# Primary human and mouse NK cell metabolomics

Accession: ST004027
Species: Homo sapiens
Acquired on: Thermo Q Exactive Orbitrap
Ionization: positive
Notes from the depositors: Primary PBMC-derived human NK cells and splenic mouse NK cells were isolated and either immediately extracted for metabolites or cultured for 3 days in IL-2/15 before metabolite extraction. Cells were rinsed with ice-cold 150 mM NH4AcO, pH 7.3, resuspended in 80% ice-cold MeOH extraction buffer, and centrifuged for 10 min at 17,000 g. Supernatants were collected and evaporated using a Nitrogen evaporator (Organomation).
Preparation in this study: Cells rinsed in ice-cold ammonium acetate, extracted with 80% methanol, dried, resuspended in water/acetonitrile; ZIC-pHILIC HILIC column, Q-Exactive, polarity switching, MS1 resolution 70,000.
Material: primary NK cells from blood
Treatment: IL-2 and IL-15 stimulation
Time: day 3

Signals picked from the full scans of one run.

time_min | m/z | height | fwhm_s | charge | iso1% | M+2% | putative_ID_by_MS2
1.66 | 792.553 | 2.6e5 | 17 | 1 | 46 | - |
1.66 | 279.231 | 2.3e5 | 11 | - | - | - |
1.66 | 391.284 | 2.2e5 | 9 | - | - | - |
1.66 | 299.258 | 2.1e5 | 9 | - | - | - |
1.66 | 219.174 | 1.8e5 | 14 | - | - | - |
1.66 | 313.273 | 1.6e5 | 17 | - | - | - |
1.66 | 662.571 | 1.5e5 | 30 | - | - | - |
1.66 | 742.535 | 1.3e5 | 20 | - | - | - |
1.70 | 338.341 | 1.0e8 | 11 | 1 | 24 | 3 |
1.70 | 782.568 | 2.0e7 | 14 | 1 | 50 | - |
1.70 | 810.599 | 1.6e7 | 17 | 1 | 50 | 23 | PC 38:4, C46H84NO8P [M+H]+
1.70 | 393.285 | 1.1e7 | 11 | 1 | 25 | - |
1.70 | 226.180 | 1.1e7 | 11 | 1 | 15 | - | C13H24NO2+
1.70 | 376.259 | 1.1e7 | 11 | 1 | 21 | - | C21H34N3O3+
1.70 | 758.568 | 1.0e7 | 17 | 1 | 46 | - |
1.70 | 228.196 | 9.3e6 | 14 | 1 | 13 | - |
1.70 | 675.675 | 7.8e6 | 11 | 1 | 52 | 13 |
1.70 | 310.310 | 6.0e6 | 11 | 1 | 23 | - |
1.70 | 808.584 | 5.4e6 | 14 | 1 | 51 | - |
1.70 | 244.190 | 4.6e6 | 11 | 1 | 14 | - |
1.70 | 336.326 | 4.6e6 | 11 | 1 | 23 | 16 |
1.70 | 209.153 | 4.0e6 | 11 | 1 | 13 | - |
1.70 | 352.320 | 3.8e6 | 11 | 1 | 22 | - |
1.70 | 149.023 | 3.5e6 | 11 | 1 | 9 | - |
1.70 | 794.604 | 3.1e6 | 14 | 1 | 58 | - |
1.70 | 208.169 | 2.3e6 | 11 | 1 | 14 | - |
1.70 | 191.143 | 2.1e6 | 11 | 1 | 13 | - |
1.70 | 321.315 | 2.1e6 | 11 | 1 | 25 | - |
1.70 | 806.569 | 2.1e6 | 14 | 1 | 51 | - |
1.70 | 173.132 | 2.1e6 | 11 | 1 | 13 | - |
1.70 | 198.185 | 2.0e6 | 11 | 1 | 14 | - |
1.70 | 768.589 | 1.6e6 | 14 | 1 | 53 | 27 |
1.70 | 193.159 | 1.3e6 | 14 | 1 | 14 | - |
1.70 | 830.552 | 1.3e6 | 14 | 1 | 43 | - |
1.70 | 163.148 | 1.2e6 | 11 | - | - | - |
1.70 | 312.325 | 1.2e6 | 11 | 1 | 19 | - |
1.70 | 86.951 | 1.1e6 | 11 | - | - | - |
1.70 | 858.583 | 1.1e6 | 14 | 1 | 55 | 30 |
1.70 | 211.169 | 1.0e6 | 14 | 1 | 15 | - |
1.70 | 834.596 | 1.0e6 | 14 | 1 | 48 | - |
1.70 | 175.148 | 9.7e5 | 14 | - | - | - |
1.70 | 756.552 | 9.1e5 | 14 | 1 | 55 | - |
1.70 | 836.615 | 8.3e5 | 17 | 1 | 48 | - |
1.70 | 780.550 | 7.7e5 | 14 | 1 | 58 | - |
1.70 | 181.158 | 7.6e5 | 11 | - | - | - |
1.70 | 313.143 | 7.6e5 | 14 | - | - | - |
1.70 | 366.372 | 6.8e5 | 11 | 1 | 28 | - |
1.70 | 832.570 | 6.5e5 | 11 | 1 | 49 | - |
1.70 | 205.086 | 6.2e5 | 14 | - | - | - |
1.70 | 354.336 | 6.0e5 | 11 | - | - | - |
1.70 | 334.310 | 6.0e5 | 11 | - | - | - |
1.70 | 227.164 | 5.9e5 | 11 | - | - | - |
1.70 | 84.285 | 5.3e5 | 14 | - | - | - |
1.70 | 796.582 | 5.0e5 | 20 | 1 | 55 | 23 |
1.70 | 109.101 | 4.8e5 | 23 | - | - | - |
1.70 | 200.164 | 4.8e5 | 17 | - | - | - |
1.70 | 308.294 | 4.7e5 | 18 | - | - | - |
1.70 | 766.573 | 4.1e5 | 14 | - | - | - |
1.70 | 135.117 | 4.0e5 | 11 | - | - | - |
1.70 | 163.075 | 3.9e5 | 21 | - | - | - |
1.70 | 319.299 | 3.9e5 | 11 | - | - | - |
1.70 | 279.159 | 3.8e5 | 8 | - | - | - |
1.70 | 712.527 | 3.7e5 | 11 | - | - | - |
1.70 | 90.177 | 3.7e5 | 17 | - | - | - |
1.70 | 368.315 | 3.5e5 | 11 | - | - | - |
1.70 | 118.065 | 3.5e5 | 14 | - | - | - |
1.70 | 147.117 | 3.4e5 | 11 | - | - | - |
1.70 | 792.588 | 3.4e5 | 14 | - | - | - |
1.70 | 95.086 | 3.3e5 | 14 | - | - | - |
1.70 | 91.055 | 3.2e5 | 11 | - | - | - |
1.70 | 303.304 | 3.0e5 | 8 | - | - | - |
1.70 | 744.552 | 3.0e5 | 20 | 1 | 41 | - |
1.70 | 170.154 | 2.8e5 | 8 | - | - | - |
1.70 | 198.149 | 2.8e5 | 15 | - | - | - |
1.70 | 131.085 | 2.8e5 | 11 | - | - | - |
1.70 | 133.101 | 2.5e5 | 17 | - | - | - |
1.70 | 121.101 | 2.5e5 | 14 | - | - | - |
1.70 | 242.175 | 2.4e5 | 11 | - | - | - |
1.70 | 820.620 | 2.3e5 | 14 | - | - | - |
1.70 | 107.086 | 2.3e5 | 14 | - | - | - |
1.70 | 758.221 | 2.2e5 | 14 | 1 | 62 | 52 |
1.70 | 227.211 | 2.1e5 | 11 | - | - | - |
1.70 | 340.357 | 2.1e5 | 14 | - | - | - |
1.70 | 245.175 | 2.0e5 | 8 | - | - | - |
1.70 | 81.070 | 2.0e5 | 18 | - | - | - |
1.70 | 210.185 | 1.8e5 | 8 | - | - | - |
1.70 | 181.122 | 1.8e5 | 24 | - | - | - |
1.70 | 822.635 | 1.8e5 | 20 | - | - | - |
1.70 | 165.127 | 1.7e5 | 21 | - | - | - |
1.70 | 88.289 | 1.7e5 | 14 | - | - | - |
1.70 | 368.388 | 1.6e5 | 11 | - | - | - |
1.70 | 84.584 | 1.6e5 | 15 | - | - | - |
1.70 | 263.237 | 1.6e5 | 11 | - | - | - |
1.70 | 142.123 | 1.5e5 | 27 | - | - | - |
1.70 | 87.511 | 1.5e5 | 14 | - | - | - |
1.70 | 119.086 | 1.5e5 | 14 | - | - | - |
1.70 | 237.185 | 1.4e5 | 15 | - | - | - |
1.70 | 87.287 | 1.4e5 | 11 | - | - | - |
1.70 | 111.081 | 1.4e5 | 24 | - | - | - |
1.70 | 128.107 | 1.3e5 | 14 | - | - | - |
1.70 | 754.536 | 1.3e5 | 17 | - | - | - |
1.70 | 153.127 | 1.3e5 | 21 | - | - | - |
1.75 | 760.583 | 1.2e7 | 20 | 1 | 42 | 11 | PC 34:1, C42H82NO8P [M+H]+
1.75 | 786.599 | 7.4e6 | 20 | 1 | 47 | 23 | PC 36:2, C44H84NO8P [M+H]+
1.75 | 530.287 | 7.3e6 | 11 | 1 | 31 | 5 | C26H45NO8P+
1.75 | 387.180 | 4.6e6 | 11 | 1 | 24 | - |
1.75 | 732.552 | 4.2e6 | 17 | 1 | 45 | - |
1.75 | 734.568 | 3.0e6 | 20 | 1 | 44 | 10 |
1.75 | 282.279 | 2.6e6 | 11 | 1 | 19 | - |
1.75 | 558.318 | 2.2e6 | 11 | 1 | 35 | - |
1.75 | 235.133 | 1.5e6 | 9 | - | - | - |
1.75 | 650.438 | 1.5e6 | 11 | 1 | 35 | - |
1.75 | 706.537 | 1.1e6 | 17 | 1 | 47 | - |
1.75 | 554.287 | 1.1e6 | 11 | - | - | - |
1.75 | 404.206 | 1.0e6 | 9 | - | - | - |
1.75 | 556.303 | 1.0e6 | 11 | - | - | - |
1.75 | 149.060 | 9.8e5 | 14 | - | - | - |
1.75 | 243.183 | 9.5e5 | 12 | - | - | - |
1.75 | 221.153 | 9.3e5 | 11 | - | - | - |
1.75 | 746.604 | 6.7e5 | 20 | 1 | 52 | - |
1.75 | 678.469 | 6.3e5 | 11 | - | - | - |
1.75 | 280.263 | 6.3e5 | 11 | - | - | - |
1.75 | 105.070 | 5.9e5 | 11 | - | - | - |
1.75 | 84.509 | 5.8e5 | 20 | - | - | - |
1.75 | 578.271 | 5.7e5 | 11 | - | - | - |
1.75 | 265.143 | 5.2e5 | 9 | - | - | - |
1.75 | 746.567 | 4.8e5 | 17 | 1 | 43 | 28 |
1.75 | 838.630 | 4.7e5 | 20 | 1 | 66 | - |
1.75 | 284.294 | 4.3e5 | 11 | - | - | - |
1.75 | 389.268 | 3.9e5 | 8 | - | - | - |
1.75 | 730.536 | 3.6e5 | 14 | 1 | 51 | - |
1.75 | 744.588 | 3.6e5 | 17 | 1 | 50 | - |
1.75 | 636.422 | 3.5e5 | 12 | - | - | - |
1.75 | 606.303 | 3.3e5 | 11 | - | - | - |
1.75 | 87.399 | 3.2e5 | 17 | - | - | - |
1.75 | 720.552 | 3.0e5 | 14 | 1 | 39 | - |
1.75 | 718.573 | 2.7e5 | 14 | 1 | 34 | - |
1.75 | 256.227 | 2.7e5 | 14 | - | - | - |
1.75 | 664.527 | 2.6e5 | 12 | - | - | - |
1.75 | 778.573 | 2.5e5 | 20 | 1 | 47 | - |
1.75 | 135.080 | 2.3e5 | 24 | - | - | - |
1.75 | 84.396 | 2.1e5 | 14 | - | - | - |
1.75 | 772.583 | 2.1e5 | 17 | 1 | 53 | - |
1.75 | 84.620 | 2.1e5 | 17 | - | - | - |
1.75 | 313.237 | 2.0e5 | 12 | - | - | - |
1.75 | 81.394 | 2.0e5 | 14 | - | - | - |
1.75 | 242.211 | 1.8e5 | 18 | - | - | - |
1.75 | 139.112 | 1.4e5 | 24 | - | - | - |
1.75 | 81.618 | 1.4e5 | 17 | - | - | - |
1.75 | 207.138 | 1.4e5 | 27 | - | - | - |
1.75 | 184.065 | 1.4e5 | 17 | - | - | - |
1.75 | 153.091 | 1.4e5 | 17 | - | - | - |
1.75 | 125.096 | 1.3e5 | 20 | - | - | - |
1.75 | 415.211 | 1.3e5 | 17 | - | - | - |
1.80 | 233.117 | 4.2e6 | 12 | 1 | 13 | - | C14H17O3+
1.80 | 251.127 | 3.5e6 | 12 | - | - | - |
1.80 | 195.101 | 3.4e6 | 12 | - | - | - |
1.80 | 703.574 | 2.6e6 | 17 | 1 | 39 | 10 |
1.80 | 167.070 | 1.6e6 | 12 | - | - | - |
1.80 | 622.407 | 1.4e6 | 12 | - | - | - |
1.80 | 572.334 | 1.2e6 | 9 | - | - | - |
1.80 | 594.376 | 1.2e6 | 15 | 1 | 37 | - |
1.80 | 179.106 | 1.0e6 | 12 | - | - | - |
1.80 | 524.336 | 7.4e5 | 9 | - | - | - |
1.80 | 701.558 | 7.3e5 | 12 | 1 | 38 | - |
1.80 | 219.138 | 7.0e5 | 12 | - | - | - |
1.80 | 502.292 | 6.4e5 | 9 | - | - | - |
1.80 | 205.122 | 5.5e5 | 12 | - | - | - |
1.80 | 638.402 | 5.3e5 | 12 | - | - | - |
1.80 | 610.370 | 5.0e5 | 12 | - | - | - |
1.80 | 608.390 | 4.8e5 | 15 | 1 | 39 | - |
1.80 | 675.542 | 4.3e5 | 15 | - | - | - |
1.80 | 666.433 | 4.0e5 | 12 | - | - | - |
1.80 | 184.073 | 4.0e5 | 21 | - | - | - |
1.80 | 283.117 | 3.9e5 | 12 | - | - | - |
1.80 | 158.154 | 3.7e5 | 12 | - | - | - |
1.80 | 295.226 | 3.3e5 | 17 | - | - | - |
1.80 | 276.195 | 3.1e5 | 21 | - | - | - |
1.80 | 652.415 | 3.0e5 | 12 | - | - | - |
1.80 | 548.334 | 2.6e5 | 17 | - | - | - |
1.80 | 214.180 | 2.6e5 | 17 | - | - | - |
1.80 | 123.081 | 2.1e5 | 26 | - | - | - |
1.80 | 729.589 | 2.0e5 | 12 | - | - | - |
1.80 | 774.598 | 2.0e5 | 17 | - | - | - |
1.80 | 149.096 | 1.5e5 | 17 | - | - | - |
1.80 | 811.666 | 1.5e5 | 15 | - | - | - |
1.80 | 689.558 | 1.5e5 | 12 | - | - | - |
1.80 | 107.049 | 1.4e5 | 12 | - | - | - |
1.80 | 183.138 | 1.3e5 | 27 | - | - | - |
1.80 | 720.586 | 1.1e5 | 17 | - | - | - |
1.85 | 524.370 | 2.1e7 | 12 | 1 | 29 | 5 | LPC 18:0, C26H54NO7P [M+H]+
1.85 | 163.133 | 1.4e6 | 9 | - | - | - |
1.85 | 163.112 | 1.0e6 | 12 | - | - | - |
1.85 | 544.339 | 9.4e5 | 9 | - | - | - |
1.85 | 584.356 | 7.0e5 | 12 | 2 | 48 | - |
1.85 | 562.343 | 5.9e5 | 12 | - | - | - |
1.85 | 650.396 | 5.5e5 | 12 | 2 | 73 | - |
1.85 | 606.369 | 5.5e5 | 9 | 2 | 70 | - |
1.85 | 628.382 | 5.3e5 | 9 | 2 | 72 | - |
1.85 | 546.354 | 5.1e5 | 9 | - | - | - |
